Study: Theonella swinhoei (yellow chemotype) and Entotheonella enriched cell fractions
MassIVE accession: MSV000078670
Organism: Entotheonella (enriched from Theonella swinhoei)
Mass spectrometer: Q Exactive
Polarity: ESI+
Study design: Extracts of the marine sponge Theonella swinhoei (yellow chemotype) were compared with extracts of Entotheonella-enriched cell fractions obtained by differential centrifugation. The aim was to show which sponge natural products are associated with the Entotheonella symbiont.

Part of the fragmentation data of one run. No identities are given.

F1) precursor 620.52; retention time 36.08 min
```
340.2540/22.5
339.2502/100.0
305.2640/6.0
304.2606/25.5
302.2451/6.3
295.1684/6.8
281.1544/8.4
240.1109/7.4
239.1066/50.3
179.1062/7.8
175.1331/14.0
157.1224/6.9
149.0232/9.5
135.0808/8.1
```

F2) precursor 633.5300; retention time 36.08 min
```
354.2693/16.7
353.2657/100.0
305.2640/5.3
304.2607/32.0
303.2465/2.4
302.2448/8.4
149.0235/3.9
```

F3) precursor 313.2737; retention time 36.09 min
```
313.2723/17.6
123.1172/11.7
109.1016/24.0
97.1015/19.9
95.0862/53.3
85.1018/44.3
83.0862/28.6
81.0705/35.9
71.0863/84.2
69.0706/23.7
67.0549/18.1
57.0707/100.0
57.0344/31.7
55.0551/11.7
```

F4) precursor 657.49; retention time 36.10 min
```
621.4175/26.2
582.2459/43.4
563.3774/26.2
505.3337/27.9
462.1891/30.6
430.2173/34.3
389.1600/36.0
358.1956/40.6
263.2366/35.3
245.2260/26.0
233.1745/37.8
195.0838/60.5
175.1330/100.0
157.1223/38.1
```

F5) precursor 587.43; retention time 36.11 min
```
313.2741/3.8
309.2021/1.8
306.2697/3.5
305.2650/25.3
304.2608/100.0
303.2484/3.4
302.2451/1.7
282.2791/1.9
259.2416/3.9
257.2670/19.5
256.2633/95.9
247.2416/3.3
175.1328/4.6
149.0235/9.8
```

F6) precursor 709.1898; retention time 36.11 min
```
592.4388/99.8
512.2218/16.2
379.2819/20.7
354.2087/100.0
353.2655/18.9
353.2096/29.2
352.1902/24.6
335.1898/13.5
328.1805/10.3
313.2730/15.4
233.1743/20.1
175.1330/51.7
157.1224/22.2
149.0233/13.1
```

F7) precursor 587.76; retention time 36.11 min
```
309.2025/5.5
308.0916/3.4
306.2676/5.1
305.2641/32.4
304.2608/100.0
282.2796/2.0
259.2405/2.0
258.2696/1.8
257.2668/20.6
256.2634/95.3
247.2415/1.7
177.0546/2.1
175.1329/3.7
149.0233/8.7
```

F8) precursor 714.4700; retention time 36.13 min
```
593.4430/15.1
355.2133/15.0
354.2097/31.1
347.1878/33.5
329.1771/79.3
314.2770/21.8
313.2735/100.0
311.1639/30.7
310.1588/69.6
308.1415/17.3
283.2628/31.1
240.0808/16.8
227.2006/22.0
175.1329/32.4
```

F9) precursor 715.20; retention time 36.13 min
```
347.1877/40.5
330.1806/21.1
329.1770/82.3
314.2767/27.7
313.2734/100.0
311.1644/36.1
310.1587/72.6
308.1424/15.4
283.2630/32.0
254.0962/16.5
240.0815/16.9
227.2003/16.7
226.0651/17.4
175.1329/27.8
```

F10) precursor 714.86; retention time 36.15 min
```
354.2087/22.9
347.1880/33.2
330.1810/18.1
329.1773/92.4
314.2766/23.5
313.2734/100.0
311.1644/31.6
310.1586/67.5
283.2632/34.3
240.0807/17.7
233.1745/18.8
227.2004/20.3
226.0650/14.7
175.1330/36.6
```

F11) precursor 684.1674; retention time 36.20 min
```
458.2690/6.8
457.2640/15.2
416.1464/2.7
403.2822/14.2
389.1595/5.8
355.2734/3.1
354.2690/22.8
353.2658/100.0
320.2534/3.3
233.1741/7.4
195.0840/7.5
175.1330/16.5
157.1221/6.7
149.0234/8.4
```

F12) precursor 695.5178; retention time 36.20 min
```
679.4572/29.2
621.4165/28.9
563.3759/27.7
505.3347/30.4
447.2903/23.5
389.2487/21.8
367.2782/17.2
353.2670/21.9
309.2782/24.1
233.1743/41.8
227.2004/90.6
175.1329/100.0
171.1381/71.7
157.1223/32.4
```
